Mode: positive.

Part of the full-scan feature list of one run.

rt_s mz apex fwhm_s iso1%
1034 698.653 7.5e1 4 -
1034 694.716 6.8e1 9 -
1034 802.801 4.7e1 5 -
1034 466.431 3.6e1 7 -
1034 530.835 3.1e1 4 -
1035 530.469 5.4e1 5 -
1035 146.984 4.4e1 8 -
1035 870.757 3.4e1 4 -
1035 497.465 2.6e1 3 -
1035 601.536 8.9e1 8 -
1035 770.835 7.7e1 4 -
1035 443.332 7.6e1 10 -
1035 573.499 6.4e1 4 -
1035 482.473 5.4e1 5 -
1035 798.755 2.8e1 4 -
1036 758.732 4.7e1 3 -
1036 1004.238 2.9e1 3 -
1036 656.599 9.4e1 5 -
1036 422.332 9.1e1 5 -
1036 748.725 5.5e1 3 -
1037 546.497 8.5e1 17 -
1037 583.600 8.3e1 7 -
1037 613.535 7.1e1 3 -
1038 700.662 9.5e1 6 -
1038 144.988 8.2e1 5 -
1038 570.455 4.4e1 3 -
1038 470.471 3.5e1 3 -
1038 496.477 8.1e1 9 -
1038 683.625 6.6e1 7 -
1038 146.981 4.4e1 5 -
1038 729.620 3.6e1 3 -
1038 516.448 3.4e1 5 -
1039 510.504 8.9e1 7 -
1039 484.480 5.5e1 8 -
1039 504.453 4.4e1 7 -
1039 513.524 3.0e1 5 -
1039 136.029 2.1e1 3 -
1039 728.699 6.1e1 5 -
1039 744.735 6.0e1 3 -
1039 685.649 5.6e1 5 -
1039 515.410 3.4e1 8 -
1039 400.312 2.3e1 3 -
1040 643.589 9.3e1 4 -
1040 511.493 5.1e1 3 -
1040 102.093 1.5e1 4 -
1040 478.434 4.1e1 5 -
1040 103.956 2.8e1 11 -
1041 589.546 9.2e1 6 -
1041 708.719 5.7e1 3 -
1041 663.461 5.4e1 6 -
1041 149.938 2.6e1 10 -
1041 702.677 9.1e1 12 -
1041 787.801 2.6e1 3 -
1041 408.361 1.6e1 4 -
1042 498.899 8.6e1 17 -
1042 399.311 6.7e1 3 -
1042 689.664 8.9e1 5 -
1042 572.515 7.8e1 10 -
1042 401.943 3.4e1 6 -
1043 512.518 8.8e1 4 -
1043 546.502 7.8e1 3 -
1043 687.639 7.5e1 9 -
1043 413.268 5.1e1 4 -
1043 605.908 3.7e1 9 -
1043 759.726 3.6e1 6 -
1043 490.434 2.7e1 5 -
1043 722.690 8.4e1 3 -
1043 707.678 6.4e1 10 -
1043 740.678 4.3e1 3 -
1044 728.692 6.8e1 3 -
1044 504.454 4.4e1 5 -
1044 776.763 3.1e1 5 -
1044 147.934 2.5e1 5 -
1044 406.329 4.8e1 8 -
1045 585.508 6.6e1 4 -
1045 115.088 9.1e1 22 -
1045 509.480 5.5e1 6 -
1045 713.640 5.2e1 3 -
1045 710.638 5.1e1 3 -
1045 355.274 4.0e1 3 -
1045 466.420 3.8e1 5 -
1045 393.300 3.4e1 5 -
1045 764.735 3.0e1 4 -
1046 643.591 9.0e1 6 -
1046 721.641 6.5e1 5 -
1046 838.831 6.3e1 14 -
1046 492.447 5.3e1 7 -
1047 518.465 5.8e1 11 -
1047 750.757 4.6e1 3 -
1047 738.665 4.4e1 4 -
1047 1013.827 2.1e1 3 -
1047 697.644 6.1e1 4 -
1048 549.517 8.3e1 8 -
1048 726.668 6.5e1 4 -
1049 634.874 8.6e1 10 -
1049 698.662 7.8e1 6 -
1049 569.573 6.8e1 4 -
1049 685.438 6.3e1 7 -
1049 533.480 5.8e1 6 -
1049 754.709 3.6e1 6 -
1049 450.403 2.8e1 5 -
1049 583.460 2.4e1 7 -
1049 144.984 7.9e1 3 -
1049 506.468 7.8e1 14 -
1049 707.701 5.8e1 3 -
1049 906.817 5.6e1 4 -
1049 472.480 2.2e1 5 -
1049 763.770 2.0e1 6 -
1050 399.310 4.5e1 4 -
1050 587.527 7.4e1 8 -
1050 715.692 5.0e1 6 -
1051 756.727 5.7e1 10 -
1051 480.444 4.7e1 4 -
1051 739.670 2.7e1 5 -
1051 673.624 9.2e1 9 -
1051 575.517 9.1e1 8 -
1051 532.479 7.4e1 17 -
1051 511.492 4.9e1 5 -
1051 147.934 3.6e1 6 -
1051 103.954 2.2e1 3 -
1052 689.655 9.3e1 7 -
1052 702.677 8.8e1 4 -
1052 728.703 6.0e1 5 -
1052 537.912 3.7e1 5 -
1052 466.426 3.7e1 3 -
1052 656.604 9.1e1 5 -
1052 702.870 7.8e1 3 -
1052 586.527 7.0e1 5 -
1052 544.478 5.6e1 2 -
1052 519.468 4.4e1 8 -
1053 657.595 9.4e1 11 -
1053 629.567 8.9e1 13 -
1053 708.703 8.2e1 5 -
1053 541.547 6.1e1 7 -
1053 481.484 2.3e1 4 -
1053 510.496 8.8e1 5 -
1053 561.517 7.1e1 5 -
1053 541.411 1.9e1 4 -
1054 643.578 9.3e1 5 -
1054 680.702 9.5e1 4 -
1054 720.731 5.9e1 3 -
1054 541.541 5.6e1 6 -
1054 413.269 5.2e1 9 -
1054 493.447 3.3e1 4 -
1055 565.549 9.1e1 10 -
1055 508.485 8.2e1 8 -
1055 569.554 6.2e1 5 -
1055 549.502 5.9e1 3 -
1055 103.958 4.7e1 3 -
1055 748.741 4.2e1 7 -
1055 102.132 2.0e1 4 -
1056 734.760 9.2e1 4 -
1056 938.776 4.2e1 3 -
1056 744.714 4.7e1 6 -
1057 421.338 5.0e1 2 -
1057 571.488 4.2e1 6 -
1057 673.872 4.7e1 8 -
1058 518.476 3.9e1 4 -
1058 727.678 3.8e1 5 -
1058 1149.792 3.7e1 5 -
1058 677.645 7.7e1 6 -
1058 802.781 6.8e1 10 -
1058 575.529 6.3e1 3 -
1058 583.583 6.1e1 4 -
1058 758.704 3.9e1 3 -
1058 1081.804 3.6e1 5 -
1058 103.951 2.4e1 3 -
1059 1314.747 6.8e1 5 -
1059 1013.818 4.7e1 2 -
1059 507.462 3.4e1 4 -
1059 617.555 8.3e1 2 -
1059 754.707 2.9e1 3 -
1060 656.613 9.4e1 7 -
1060 694.707 7.5e1 6 -
1060 694.498 3.8e1 6 -
1060 466.440 3.3e1 4 -
1060 490.424 2.9e1 6 -
1060 1285.755 2.3e1 5 -
1061 655.602 8.5e1 4 -
1061 589.536 8.1e1 5 -
1061 705.678 6.1e1 4 -
1061 482.468 4.6e1 5 -
1061 650.861 2.2e1 5 -
1061 563.521 7.2e1 6 -
1061 726.682 5.1e1 4 -
1061 544.465 3.8e1 4 -
1062 549.514 7.8e1 4 -
1062 1382.744 6.2e1 3 -
1062 129.995 3.8e1 4 -
1063 535.500 6.5e1 8 -
1063 601.544 9.1e1 8 -
1063 526.530 9.0e1 7 -
1063 508.478 6.0e1 7 -
1063 541.528 5.8e1 5 -
1063 401.942 4.9e1 7 -
1064 629.572 9.4e1 10 -
1064 684.639 7.7e1 7 -
1064 556.548 6.6e1 4 -
1064 945.845 4.7e1 5 -
1064 497.492 4.6e1 5 -
